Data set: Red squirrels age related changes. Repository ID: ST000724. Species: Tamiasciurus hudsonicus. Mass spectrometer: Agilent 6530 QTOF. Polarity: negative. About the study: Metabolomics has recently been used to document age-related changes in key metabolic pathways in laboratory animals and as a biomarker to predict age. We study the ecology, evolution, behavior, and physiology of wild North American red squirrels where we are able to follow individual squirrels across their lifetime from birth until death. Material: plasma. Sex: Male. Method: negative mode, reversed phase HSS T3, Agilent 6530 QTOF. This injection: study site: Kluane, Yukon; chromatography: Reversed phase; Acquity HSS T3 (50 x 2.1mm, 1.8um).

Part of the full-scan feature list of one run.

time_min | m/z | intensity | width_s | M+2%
15.08 | 197.117 | 1.5e3 | 7 | -
15.09 | 215.128 | 7.5e3 | 5 | -
15.09 | 183.102 | 7.1e3 | 9 | -
15.10 | 525.244 | 1.4e3 | 5 | -
15.11 | 153.092 | 2.4e3 | 8 | -
15.12 | 427.232 | 2.5e3 | 4 | -
15.12 | 451.198 | 2.0e3 | 7 | -
15.13 | 226.144 | 2.7e3 | 5 | -
15.13 | 581.257 | 2.5e3 | 7 | -
15.13 | 507.224 | 1.5e3 | 6 | -
15.14 | 581.261 | 2.8e3 | 4 | -
15.14 | 537.235 | 2.2e3 | 5 | -
15.15 | 242.946 | 1.5e3 | 9 | -
15.17 | 221.843 | 1.4e3 | 31 | -
15.18 | 612.315 | 2.5e3 | 6 | -
15.19 | 493.243 | 1.7e3 | 6 | -
15.21 | 251.095 | 2.2e3 | 19 | -
15.21 | 219.847 | 2.1e3 | 49 | -
15.21 | 345.170 | 6.4e3 | 5 | -
15.22 | 359.186 | 4.0e3 | 7 | -
15.23 | 297.132 | 2.4e3 | 5 | -
15.25 | 509.239 | 7.0e3 | 14 | -
15.26 | 221.118 | 5.3e3 | 6 | -
15.27 | 510.243 | 2.0e3 | 15 | -
15.28 | 187.134 | 2.7e3 | 4 | -
15.29 | 289.109 | 1.6e3 | 3 | -
15.31 | 360.239 | 4.0e3 | 6 | -
15.32 | 193.090 | 2.6e3 | 6 | -
15.32 | 195.102 | 1.7e3 | 6 | -
15.32 | 441.209 | 1.6e3 | 5 | -
15.35 | 259.817 | 1.9e3 | 54 | -
15.35 | 523.225 | 1.5e3 | 7 | -
15.36 | 494.221 | 1.7e3 | 5 | -
15.37 | 329.161 | 7.0e3 | 5 | -
15.43 | 207.101 | 3.2e3 | 6 | -
15.43 | 242.945 | 1.8e3 | 17 | -
15.45 | 399.192 | 2.3e3 | 6 | -
15.46 | 409.222 | 2.2e3 | 6 | -
15.46 | 199.133 | 1.9e3 | 7 | -
15.46 | 427.214 | 1.5e3 | 7 | -
15.47 | 331.191 | 6.7e3 | 5 | -
15.47 | 297.147 | 4.6e3 | 8 | -
15.48 | 510.251 | 3.5e3 | 7 | -
15.50 | 689.302 | 6.1e3 | 7 | 14
15.51 | 521.204 | 1.4e3 | 6 | -
15.51 | 269.140 | 5.2e3 | 5 | -
15.53 | 129.128 | 1.7e3 | 12 | -
15.54 | 251.093 | 2.3e3 | 10 | -
15.54 | 329.144 | 1.6e3 | 4 | -
15.56 | 433.202 | 1.5e3 | 22 | -
15.57 | 443.228 | 1.9e3 | 17 | -
15.57 | 305.160 | 2.0e3 | 6 | -
15.59 | 271.835 | 1.6e3 | 68 | -
15.61 | 391.212 | 3.1e3 | 5 | -
15.61 | 581.258 | 2.0e3 | 5 | -
15.61 | 515.281 | 1.8e3 | 10 | -
15.61 | 381.186 | 1.5e3 | 5 | -
15.62 | 313.121 | 1.6e3 | 3 | -
15.62 | 173.118 | 5.4e3 | 6 | -
15.67 | 229.144 | 1.7e3 | 7 | -
15.67 | 359.186 | 1.7e3 | 9 | -
15.69 | 523.254 | 1.8e3 | 6 | 46
15.70 | 451.197 | 3.4e3 | 5 | -
15.72 | 533.238 | 2.2e3 | 5 | -
15.72 | 227.129 | 2.3e3 | 5 | -
15.73 | 547.220 | 1.8e3 | 6 | -
15.73 | 443.226 | 1.6e3 | 8 | -
15.73 | 134.865 | 1.6e3 | 104 | -
15.74 | 445.214 | 2.8e3 | 6 | -
15.74 | 221.844 | 1.6e3 | 32 | -
15.75 | 363.211 | 1.8e3 | 7 | -
15.75 | 409.214 | 1.8e3 | 2 | -
15.76 | 514.280 | 7.0e3 | 15 | 14
15.76 | 453.214 | 5.5e3 | 6 | -
15.76 | 357.155 | 3.2e3 | 6 | -
15.76 | 415.192 | 2.6e3 | 9 | -
15.76 | 358.156 | 1.5e3 | 12 | -
15.77 | 441.185 | 1.6e3 | 4 | -
15.77 | 429.204 | 1.6e3 | 31 | -
15.79 | 207.836 | 4.9e3 | 136 | -
15.81 | 313.122 | 1.9e3 | 8 | -
15.84 | 269.839 | 2.0e3 | 59 | -
15.85 | 435.174 | 3.5e3 | 5 | -
15.85 | 291.068 | 2.1e3 | 9 | -
15.86 | 317.161 | 3.4e3 | 5 | -
15.86 | 401.215 | 1.7e3 | 14 | -
15.87 | 405.211 | 1.6e3 | 22 | -
15.90 | 535.253 | 1.9e3 | 5 | -
15.90 | 522.299 | 1.6e3 | 9 | -
15.91 | 427.218 | 1.7e3 | 5 | -
15.92 | 269.839 | 1.7e3 | 11 | -
15.93 | 209.153 | 2.3e3 | 5 | -
15.93 | 269.139 | 1.9e3 | 9 | -
15.94 | 664.291 | 2.4e3 | 5 | -
15.94 | 321.134 | 1.5e3 | 5 | -
15.97 | 453.213 | 5.5e3 | 6 | -
15.99 | 690.310 | 3.6e3 | 10 | -
15.99 | 429.209 | 1.7e3 | 9 | -
16.02 | 689.302 | 6.4e3 | 7 | -
16.02 | 530.279 | 3.7e3 | 14 | -
16.02 | 397.179 | 6.3e3 | 5 | 46
16.03 | 226.144 | 1.7e3 | 5 | -
16.04 | 331.155 | 3.9e3 | 5 | -
16.04 | 167.107 | 2.3e3 | 7 | -
16.04 | 547.326 | 2.3e3 | 4 | -
16.04 | 321.094 | 1.8e3 | 5 | -
16.05 | 221.095 | 2.4e3 | 5 | -
16.05 | 426.220 | 2.0e3 | 5 | -
16.06 | 371.242 | 2.9e3 | 5 | -
16.06 | 315.077 | 2.1e3 | 6 | -
16.06 | 263.072 | 1.8e3 | 16 | -
16.06 | 311.981 | 1.6e3 | 6 | -
16.06 | 565.334 | 1.6e3 | 5 | -
16.07 | 243.077 | 6.3e3 | 6 | 40
16.07 | 393.223 | 3.5e3 | 5 | -
16.07 | 497.275 | 5.4e3 | 5 | -
16.07 | 309.982 | 2.3e3 | 6 | -
16.07 | 268.040 | 1.8e3 | 5 | -
16.09 | 491.192 | 4.8e3 | 6 | -
16.13 | 634.300 | 2.0e3 | 6 | -
16.15 | 401.218 | 2.6e3 | 5 | -
16.16 | 331.190 | 1.9e3 | 5 | -
16.19 | 515.285 | 1.8e3 | 12 | -
16.20 | 533.237 | 2.2e3 | 6 | -
16.20 | 242.946 | 1.5e3 | 31 | -
16.22 | 427.205 | 6.6e3 | 5 | 15
16.22 | 565.264 | 1.5e3 | 5 | -
16.23 | 269.838 | 1.7e3 | 12 | -
16.26 | 669.282 | 1.7e3 | 8 | -
16.27 | 507.228 | 2.1e3 | 6 | -
16.27 | 217.865 | 1.7e3 | 90 | -
16.28 | 345.228 | 2.5e3 | 4 | -
16.28 | 449.275 | 1.5e3 | 7 | -
16.29 | 455.226 | 1.7e3 | 5 | -
16.29 | 358.155 | 1.7e3 | 16 | -
16.30 | 401.217 | 3.0e3 | 6 | -
16.32 | 221.843 | 1.5e3 | 103 | -
16.33 | 509.241 | 3.2e3 | 7 | -
16.35 | 205.839 | 5.2e3 | 26 | -
16.36 | 491.301 | 5.0e3 | 5 | -
16.36 | 271.834 | 1.6e3 | 25 | -
16.38 | 689.303 | 8.5e3 | 8 | -
16.39 | 775.679 | 3.3e3 | 5 | -
16.39 | 344.149 | 2.2e3 | 9 | -
16.39 | 711.284 | 1.7e3 | 7 | -
16.40 | 549.235 | 6.2e3 | 5 | 12
16.41 | 690.308 | 3.3e3 | 9 | 9
16.42 | 491.231 | 1.5e3 | 4 | -
16.44 | 174.956 | 7.3e3 | 589 | -
16.47 | 634.300 | 3.9e3 | 4 | 27
16.47 | 496.272 | 1.6e3 | 10 | -
16.50 | 556.155 | 1.6e3 | 6 | -
16.51 | 513.189 | 9.1e3 | 6 | -
16.51 | 585.186 | 2.8e3 | 6 | -
16.51 | 463.210 | 2.1e3 | 5 | -
16.51 | 581.174 | 2.0e3 | 7 | -
16.52 | 591.204 | 4.4e3 | 6 | 15
16.52 | 554.147 | 2.3e3 | 6 | -
16.52 | 955.429 | 1.5e3 | 4 | -
16.52 | 555.154 | 5.2e3 | 5 | -
16.52 | 477.213 | 1.8e3 | 6 | 21
16.53 | 515.186 | 3.1e3 | 6 | -
16.55 | 187.134 | 5.1e3 | 5 | -
16.55 | 628.346 | 2.7e3 | 6 | -
16.56 | 415.194 | 1.7e3 | 8 | -
16.58 | 323.186 | 3.9e3 | 8 | -
16.60 | 530.279 | 3.1e3 | 9 | -
16.60 | 271.835 | 1.7e3 | 13 | -
16.61 | 612.315 | 4.1e3 | 6 | -
16.62 | 207.836 | 4.8e3 | 172 | -
16.62 | 514.285 | 3.7e3 | 7 | 21
16.62 | 451.200 | 1.9e3 | 8 | -
16.62 | 427.207 | 2.8e3 | 7 | -
16.62 | 395.207 | 1.5e3 | 13 | -
16.66 | 493.245 | 1.7e3 | 6 | -
16.66 | 413.216 | 1.6e3 | 13 | -
16.67 | 242.944 | 1.9e3 | 5 | -
16.67 | 499.255 | 1.7e3 | 5 | -
16.67 | 331.192 | 3.0e3 | 6 | -
16.67 | 242.947 | 1.6e3 | 8 | -
16.68 | 267.848 | 1.5e3 | 68 | -
16.69 | 307.063 | 1.6e3 | 5 | -
16.72 | 299.186 | 4.8e3 | 5 | -
16.72 | 211.133 | 1.9e3 | 5 | -
16.72 | 229.144 | 3.7e3 | 5 | -
16.73 | 349.202 | 2.2e3 | 4 | -
16.75 | 369.228 | 3.5e3 | 30 | -
16.76 | 399.231 | 1.5e3 | 6 | -
16.77 | 495.258 | 1.8e3 | 6 | -
16.77 | 323.186 | 4.8e3 | 6 | -
16.79 | 618.316 | 1.5e3 | 6 | -
16.80 | 628.347 | 6.8e3 | 9 | 12
16.81 | 596.320 | 5.4e3 | 5 | -
16.81 | 594.305 | 3.1e3 | 5 | -
16.82 | 405.211 | 1.6e3 | 7 | -
16.82 | 242.945 | 1.6e3 | 5 | -
16.82 | 637.358 | 3.4e3 | 5 | 14
16.82 | 246.075 | 1.6e3 | 17 | -
16.83 | 345.228 | 3.7e3 | 5 | -
16.85 | 547.223 | 1.5e3 | 4 | -
